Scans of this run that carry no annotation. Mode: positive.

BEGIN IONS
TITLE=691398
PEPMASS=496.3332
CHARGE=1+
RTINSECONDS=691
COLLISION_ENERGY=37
104.1051 93
124.9983 19
166.0590 4
184.0697 100
185.0746 4
258.1074 3
END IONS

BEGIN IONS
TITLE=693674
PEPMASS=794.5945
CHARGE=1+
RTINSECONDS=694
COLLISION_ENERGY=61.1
124.9986 13
170.1047 5
184.0696 100
185.0738 12
227.1956 5
228.1934 4
255.2284 5
283.2552 4
END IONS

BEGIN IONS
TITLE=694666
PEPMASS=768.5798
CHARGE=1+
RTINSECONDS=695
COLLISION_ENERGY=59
124.9973 22
184.0691 100
185.0721 6
227.1986 5
255.2310 3
END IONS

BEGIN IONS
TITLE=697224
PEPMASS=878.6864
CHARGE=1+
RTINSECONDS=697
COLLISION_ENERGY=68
104.1057 4
124.9973 24
184.0702 100
185.0734 10
227.1967 10
END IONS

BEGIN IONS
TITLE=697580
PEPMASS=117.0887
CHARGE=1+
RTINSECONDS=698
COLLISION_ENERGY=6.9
115.0502 100
END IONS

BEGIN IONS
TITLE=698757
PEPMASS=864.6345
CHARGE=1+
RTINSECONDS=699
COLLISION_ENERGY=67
104.1021 6
109.0267 8
109.0983 6
113.0564 4
113.0939 5
121.0972 6
124.9969 11
125.9985 5
133.0983 3
133.1119 4
145.0988 4
149.1202 6
166.0603 4
184.0695 100
185.0386 3
195.1189 5
227.1962 29
228.2005 7
242.9006 5
255.2269 23
256.2308 12
283.2618 6
341.2581 3
END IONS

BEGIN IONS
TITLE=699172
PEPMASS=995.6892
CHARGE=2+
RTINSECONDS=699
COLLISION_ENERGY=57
109.0986 10
111.0407 9
113.0565 10
114.0587 4
131.0676 4
133.0832 21
171.1103 3
184.0709 5
227.1959 100
228.2080 4
229.1998 3
251.1728 4
255.2275 45
283.2574 34
284.2606 4
309.2740 18
311.2874 12
384.3132 3
832.9740 3
993.6533 3
END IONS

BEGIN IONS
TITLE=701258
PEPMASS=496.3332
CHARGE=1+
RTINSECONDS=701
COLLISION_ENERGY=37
104.1054 100
105.1068 4
124.9969 43
166.0612 14
184.0696 100
185.0728 10
313.2691 3
END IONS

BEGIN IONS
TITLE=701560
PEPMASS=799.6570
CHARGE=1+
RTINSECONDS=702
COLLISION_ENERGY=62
121.0970 3
124.9972 28
146.9779 3
184.0701 100
185.0701 6
227.1955 6
255.2271 5
END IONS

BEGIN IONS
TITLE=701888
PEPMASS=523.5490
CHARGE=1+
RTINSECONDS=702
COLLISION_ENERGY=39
100.1082 3
104.1049 45
105.1052 4
121.0623 3
124.9977 17
142.1545 10
156.1718 100
157.1740 4
166.0603 4
184.0700 84
254.2793 55
255.2916 4
END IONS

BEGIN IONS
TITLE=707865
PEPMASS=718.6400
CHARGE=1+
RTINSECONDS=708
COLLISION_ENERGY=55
109.0998 20
109.1107 5
124.9952 40
139.1442 11
147.0736 13
148.1211 13
155.0641 7
163.0974 4
184.0701 100
202.1771 6
274.1095 19
283.2585 5
310.2804 4
534.2192 6
558.6495 3
707.4334 6
END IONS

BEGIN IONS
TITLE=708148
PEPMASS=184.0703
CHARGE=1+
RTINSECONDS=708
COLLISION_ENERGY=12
104.1052 9
105.1066 4
124.9984 100
127.0217 8
184.0702 95
END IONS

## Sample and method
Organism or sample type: Homo sapiens
MS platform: Agilent 6550 QTOF
Method: RPLC positive mode
Material: follicular fluid
Clinical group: unexplained infertility
Sample: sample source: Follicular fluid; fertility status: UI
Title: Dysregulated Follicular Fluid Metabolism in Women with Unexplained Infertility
